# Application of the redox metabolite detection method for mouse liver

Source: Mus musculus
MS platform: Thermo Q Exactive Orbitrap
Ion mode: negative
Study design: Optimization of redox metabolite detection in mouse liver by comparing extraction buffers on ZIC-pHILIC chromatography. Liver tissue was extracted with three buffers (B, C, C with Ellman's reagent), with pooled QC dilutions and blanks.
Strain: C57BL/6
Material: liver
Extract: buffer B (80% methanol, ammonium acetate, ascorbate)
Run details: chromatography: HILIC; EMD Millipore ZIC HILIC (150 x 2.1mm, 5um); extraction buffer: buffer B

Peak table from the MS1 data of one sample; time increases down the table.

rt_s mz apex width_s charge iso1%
434 140.035 1.9e4 9 - -
434 180.989 1.9e4 8 - -
435 162.961 1.1e5 33 - -
435 254.698 5.2e4 15 - -
435 302.055 5.1e4 18 - -
435 189.997 3.9e4 23 - -
435 149.994 3.4e4 8 - -
435 291.053 2.6e4 11 - -
435 100.040 2.6e4 48 - -
435 134.865 2.3e4 14 - -
435 195.051 2.3e4 17 - -
435 336.899 2.2e4 8 - -
435 165.997 2.2e4 41 - -
435 72.993 2.0e4 8 - -
435 125.024 2.0e4 30 - -
438 304.981 8.3e4 17 - -
438 303.985 2.6e4 9 - -
438 286.970 4.9e4 18 - -
438 107.050 3.6e4 131 - -
438 151.077 2.8e4 66 - -
438 164.058 2.4e4 17 - -
438 285.974 1.8e4 11 - -
440 218.035 1.5e5 15 - -
440 207.997 4.5e4 18 - -
440 253.002 4.2e4 13 - -
440 220.147 4.1e4 11 - -
440 278.985 2.7e4 18 - -
440 255.110 2.4e4 17 - -
440 166.041 2.3e4 60 - -
440 116.934 2.2e4 8 - -
440 238.128 2.1e4 8 - -
440 119.035 1.9e4 12 - -
440 255.032 1.9e4 17 - -
441 265.074 7.1e4 11 - -
441 179.056 5.8e4 30 - -
441 149.046 3.4e4 26 - -
441 162.958 3.1e4 8 - -
441 157.051 2.7e4 39 - -
441 279.036 2.3e4 5 - -
443 232.925 5.6e4 65 - -
443 267.109 3.7e4 18 - -
443 264.077 2.8e4 6 - -
443 197.155 2.1e4 6 - -
443 197.958 1.9e4 6 - -
443 112.040 1.9e4 18 - -
443 192.103 1.9e4 30 - -
444 331.050 3.3e4 20 - -
444 88.040 1.0e5 21 - -
444 120.070 6.5e4 18 - -
444 131.046 5.3e4 12 - -
444 242.041 5.1e4 17 - -
444 277.057 3.2e4 14 - -
444 233.029 3.2e4 14 - -
444 153.028 2.5e4 20 - -
444 149.995 2.4e4 26 - -
444 164.955 2.3e4 41 - -
444 140.966 2.2e4 45 - -
444 191.108 2.1e4 24 - -
444 168.078 2.0e4 12 - -
444 139.077 1.9e4 30 - -
446 345.043 2.4e4 17 - -
446 586.097 2.3e4 15 - -
446 96.977 1.0e5 11 - -
446 246.930 2.6e4 10 - -
446 149.061 2.3e4 23 - -
447 154.947 1.2e5 78 - -
447 300.040 7.4e4 57 - -
447 245.078 4.4e4 14 - -
447 137.987 2.6e4 53 - -
447 225.150 2.2e4 3 - -
447 107.934 2.1e4 9 - -
447 145.087 2.1e4 15 - -
449 308.013 4.5e4 6 - -
449 187.109 2.7e4 17 - -
449 93.019 2.1e4 14 - -
449 420.145 2.0e4 12 - -
450 305.050 1.0e5 17 - -
450 202.049 8.2e4 21 - -
450 216.099 8.1e4 18 - -
450 125.900 2.1e4 26 - -
450 123.045 2.0e4 27 - -
452 190.094 1.3e5 18 - -
452 130.015 7.0e4 27 - -
452 133.014 3.0e4 42 - -
452 348.006 2.0e4 12 - -
453 276.932 3.7e4 17 - -
453 212.075 3.2e4 30 - -
453 222.765 2.3e4 9 - -
453 285.073 2.0e4 15 - -
453 170.082 1.9e4 47 - -
455 261.025 2.2e4 21 - -
455 190.036 5.5e4 29 - -
455 183.139 1.9e4 8 - -
456 222.915 8.7e4 55 - -
456 328.879 3.3e4 9 - -
456 270.946 2.3e4 17 - -
456 211.134 2.2e4 74 - -
456 86.025 2.2e4 9 - -
456 169.850 1.9e4 12 - -
458 272.944 2.3e4 12 - -
458 176.817 3.0e4 20 - -
458 114.936 2.8e4 30 - -
458 201.113 2.5e4 62 - -
458 187.025 1.8e4 8 - -
459 394.965 7.1e4 3 - -
459 80.917 4.9e4 23 - -
459 141.067 3.1e4 17 - -
459 416.143 2.7e4 15 - -
459 221.118 2.5e4 21 - -
459 299.063 2.1e4 12 - -
459 74.994 2.0e4 30 - -
461 88.004 1.4e5 24 - -
461 156.943 1.2e5 84 - -
461 142.999 8.8e4 23 - -
461 254.882 2.6e4 12 - -
461 256.059 2.2e4 5 - -
461 93.018 2.1e4 21 - -
461 136.974 2.1e4 42 - -
461 164.981 2.0e4 9 - -
462 78.919 4.6e4 23 - -
462 178.815 4.5e4 20 - -
462 125.900 4.2e4 6 - -
462 287.052 2.8e4 13 - -
462 180.813 2.5e4 9 - -
462 294.967 2.4e4 9 - -
464 228.995 6.6e4 11 - -
464 246.898 3.3e4 8 - -
464 96.977 8.2e4 6 - -
464 272.054 4.7e4 8 - -
464 201.077 2.1e4 9 - -
465 172.830 4.5e4 8 - -
465 226.977 3.3e4 9 - -
465 167.028 3.1e4 8 - -
465 252.884 2.4e4 12 - -
465 160.062 1.9e4 17 - -
465 166.014 1.9e4 8 - -
465 240.881 1.8e4 9 - -
467 286.912 5.0e4 9 - -
467 246.962 2.9e4 12 - -
467 226.997 1.2e5 11 - -
467 134.865 1.1e5 42 - -
467 210.932 6.3e4 9 - -
467 170.833 5.5e4 11 - -
467 174.013 5.2e4 24 - -
467 180.926 4.4e4 14 - -
467 92.928 4.1e4 12 - -
467 168.836 4.1e4 9 - -
467 215.033 3.6e4 9 - -
467 94.925 3.3e4 12 - -
467 116.035 3.0e4 30 - -
467 154.015 2.9e4 45 - -
467 369.099 2.7e4 15 - -
467 286.891 2.2e4 10 - -
467 163.077 2.0e4 12 - -
467 257.819 2.0e4 9 - -
467 142.917 1.9e4 11 - -
468 331.053 1.9e4 10 - -
468 201.052 1.2e5 18 - -
468 224.980 8.5e4 11 - -
468 136.863 6.2e4 29 - -
468 330.131 5.6e4 11 1 18
468 255.822 3.1e4 5 - -
468 125.097 2.7e4 24 - -
468 131.071 2.4e4 154 - -
468 221.182 2.3e4 9 - -
468 386.973 2.3e4 6 - -
468 162.839 2.3e4 6 - -
468 248.946 1.9e4 11 - -
470 308.995 3.4e4 5 - -
470 96.977 9.6e4 8 - -
470 168.018 9.3e4 17 - -
470 357.032 5.6e4 12 - -
470 103.004 4.7e4 26 - -
470 331.029 4.1e4 6 - -
470 125.900 3.9e4 9 - -
470 94.993 3.6e4 15 - -
470 382.999 3.3e4 7 - -
470 187.061 3.2e4 20 - -
470 327.057 2.6e4 5 - -
470 307.048 2.6e4 13 - -
470 347.023 2.5e4 11 - -
470 372.115 2.3e4 6 - -
470 223.134 2.3e4 8 - -
470 333.995 2.3e4 9 - -
470 149.061 2.2e4 11 - -
470 75.045 2.0e4 18 - -
470 223.077 2.0e4 6 - -
470 367.359 1.9e4 8 - -
470 322.083 1.9e4 12 - -
471 145.051 6.8e4 285 - -
471 167.014 4.0e4 11 - -
471 173.082 3.8e4 35 - -
471 216.968 2.4e4 9 - -
471 145.087 2.2e4 9 - -
471 321.044 2.0e4 6 - -
471 96.009 1.9e4 8 - -
473 163.025 1.2e5 24 - -
473 214.971 6.5e4 26 - -
473 135.011 4.3e4 5 - -
473 87.020 3.5e4 21 - -
473 305.081 3.4e4 15 - -
473 350.073 2.9e4 21 - -
473 288.145 2.3e4 14 - -
473 315.985 2.0e4 15 - -
474 199.805 5.8e4 20 - -
474 483.059 5.2e4 7 - -
474 830.103 3.5e4 13 - -
474 233.047 2.7e4 6 - -
474 393.535 2.3e4 12 - -
474 93.019 2.3e4 15 - -
474 254.963 2.0e4 15 - -
474 127.897 1.9e4 18 - -
476 315.022 4.7e4 10 - -
476 344.036 4.2e4 13 - -
476 234.158 3.1e4 7 - -
476 125.024 2.5e4 20 - -
476 159.103 2.5e4 18 - -
476 236.174 2.3e4 9 - -
476 279.032 2.2e4 7 - -
477 255.032 1.1e5 15 3 33
477 195.811 8.9e4 18 - -
477 98.967 8.8e4 21 - -
477 135.022 6.8e4 12 - -
477 222.098 6.4e4 12 - -
477 135.071 5.8e4 15 - -
477 160.842 3.3e4 14 - -
477 250.947 2.9e4 18 - -
477 123.056 2.8e4 39 - -
477 419.091 2.8e4 8 - -
477 249.171 2.5e4 15 - -
477 136.892 2.1e4 15 - -
477 283.256 1.9e4 4 - -
479 197.808 1.1e5 20 - -
479 279.069 8.4e4 15 - -
479 384.119 8.2e4 14 - -
479 135.019 7.0e4 20 - -
479 296.135 5.6e4 11 - -
479 381.543 3.9e4 13 - -
479 146.082 3.1e4 10 - -
479 227.129 3.0e4 4 - -
479 213.143 2.9e4 24 - -
479 275.041 2.9e4 4 - -
479 196.075 2.7e4 12 - -
479 105.056 2.3e4 29 - -
479 511.024 2.1e4 15 - -
479 137.967 2.1e4 11 - -
479 221.118 2.1e4 9 - -
479 344.537 2.0e4 5 - -
480 194.986 1.1e5 21 - -
480 135.043 7.0e4 14 - -
480 248.700 4.4e4 12 - -
480 353.005 3.9e4 15 - -
480 541.133 3.3e4 11 - -
480 162.093 2.3e4 7 - -
480 503.009 2.2e4 6 - -
480 252.944 2.1e4 6 - -
480 454.154 2.0e4 10 - -
480 311.296 1.9e4 4 - -
480 378.098 1.9e4 12 - -
482 309.023 9.5e4 17 - -
482 190.987 9.1e4 23 - -
482 234.697 6.4e4 7 - -
482 161.026 5.6e4 18 - -
482 459.054 4.0e4 11 - -
482 519.152 2.9e4 10 - -
482 145.087 2.8e4 15 - -
482 410.964 2.2e4 4 - -
482 587.094 2.2e4 8 - -
482 432.173 2.1e4 9 - -
482 265.164 2.1e4 9 - -
482 140.036 2.1e4 6 - -
482 625.062 1.8e4 10 - -
483 245.114 8.1e4 14 - -
483 385.110 2.5e4 10 - -
483 351.008 1.1e5 18 1 13
483 391.001 9.5e4 16 - -
483 509.027 5.5e4 14 - -
483 295.013 4.0e4 12 - -
483 603.071 3.7e4 11 1 12
483 111.045 2.9e4 13 - -
483 72.993 2.4e4 17 - -
483 93.018 2.3e4 6 - -
483 199.134 2.2e4 9 - -
483 667.048 2.1e4 10 - -
483 309.064 2.0e4 7 - -
483 464.991 1.9e4 8 - -
485 609.088 6.6e4 12 1 42
485 445.052 6.3e4 11 - -
485 429.074 2.9e4 12 - -
485 173.093 6.4e4 14 - -
485 397.023 4.9e4 9 - -
485 219.012 4.3e4 23 - -
485 699.156 2.6e4 5 - -
485 172.986 2.2e4 9 - -
486 309.014 4.4e4 18 - -
486 282.061 2.3e4 14 - -
486 134.895 1.3e5 6 - -
486 96.978 9.4e4 12 - -
486 403.063 4.6e4 11 - -
486 91.040 3.8e4 53 - -
486 125.900 3.7e4 12 - -
486 157.051 3.5e4 38 - -
486 346.118 3.0e4 14 - -
486 335.979 2.4e4 5 - -
486 216.967 2.4e4 9 - -
486 159.103 2.4e4 21 - -
486 227.129 1.9e4 8 - -
488 123.902 1.3e5 81 - -
488 238.007 9.1e4 21 - -
488 249.042 6.1e4 3 - -
488 194.997 4.0e4 6 - -
488 163.113 3.9e4 35 - -
488 246.046 3.7e4 12 - -
488 330.997 3.7e4 11 - -
488 244.985 3.4e4 9 - -
488 154.996 3.4e4 14 - -
488 233.047 3.4e4 5 - -
488 182.010 3.0e4 9 - -
488 372.990 3.0e4 15 - -
488 164.955 2.9e4 27 - -
488 262.153 2.8e4 6 - -
488 280.983 2.7e4 2 - -
488 103.004 2.5e4 11 - -
488 335.043 2.4e4 8 - -
488 467.033 2.3e4 3 - -
488 257.239 2.2e4 9 - -
488 298.156 2.2e4 5 - -
488 105.056 2.1e4 6 - -
488 166.015 1.9e4 6 - -
489 337.013 8.0e4 8 - -
489 175.022 5.0e4 21 - -
489 125.900 4.6e4 12 - -
489 473.050 4.1e4 9 - -
489 175.010 3.7e4 24 - -
489 333.996 2.4e4 11 - -
489 142.051 2.3e4 5 - -
489 267.025 2.1e4 20 - -
489 331.029 1.9e4 9 - -
491 197.004 1.4e5 15 - -
491 151.076 2.8e4 11 - -
491 140.035 2.7e4 17 - -
491 730.103 2.5e4 9 - -
491 211.134 2.3e4 32 - -
491 324.099 2.0e4 11 - -
491 254.963 2.0e4 6 - -
491 133.066 1.9e4 11 - -
491 74.994 1.9e4 8 - -
492 315.056 3.7e4 11 - -
492 134.047 1.2e5 20 - -
492 437.026 1.2e5 11 1 17
492 262.976 7.8e4 15 - -
492 316.981 5.7e4 16 - -
492 230.980 3.8e4 10 - -
492 302.969 3.6e4 12 - -
492 278.950 2.3e4 9 - -
492 426.071 2.1e4 3 - -
492 595.066 2.1e4 9 - -
494 308.995 4.3e4 11 - -
494 296.952 2.9e4 9 - -
494 334.992 9.0e4 20 - -
494 221.182 3.0e4 10 - -
494 142.998 2.6e4 14 - -
494 324.057 2.6e4 11 - -
494 149.061 2.6e4 9 - -
494 162.093 2.4e4 9 - -
494 274.130 2.1e4 11 - -
494 466.988 2.1e4 6 - -
494 236.997 2.0e4 9 - -
494 277.005 1.8e4 3 - -
495 425.569 4.2e4 11 - -
496 573.085 1.4e5 14 1 29
496 325.095 1.1e5 10 1 14
496 202.036 1.1e5 15 - -
496 157.037 8.3e4 17 - -
496 152.535 5.3e4 17 - -
496 327.057 3.5e4 12 - -
496 353.090 3.5e4 8 - -
496 184.968 3.1e4 15 - -
496 298.914 2.6e4 11 - -
496 97.004 2.6e4 9 - -
496 386.973 2.5e4 9 - -
496 221.118 2.2e4 12 - -
496 105.936 2.0e4 6 - -
497 594.063 7.8e4 11 - -
497 345.104 4.7e4 11 - -
497 96.978 9.1e4 9 - -
497 222.915 8.8e4 14 - -
497 226.997 3.8e4 15 - -
497 137.024 3.6e4 33 - -
497 616.047 3.1e4 11 - -
497 112.040 2.8e4 24 - -
497 208.935 2.7e4 12 - -
497 152.035 2.6e4 23 - -
498 280.983 3.1e4 5 - -
499 249.042 9.3e4 3 - -
499 116.072 8.9e4 21 - -
499 239.140 8.1e4 3 - -
499 140.978 7.9e4 17 - -
499 244.985 5.3e4 3 - -
499 277.145 5.0e4 3 - -
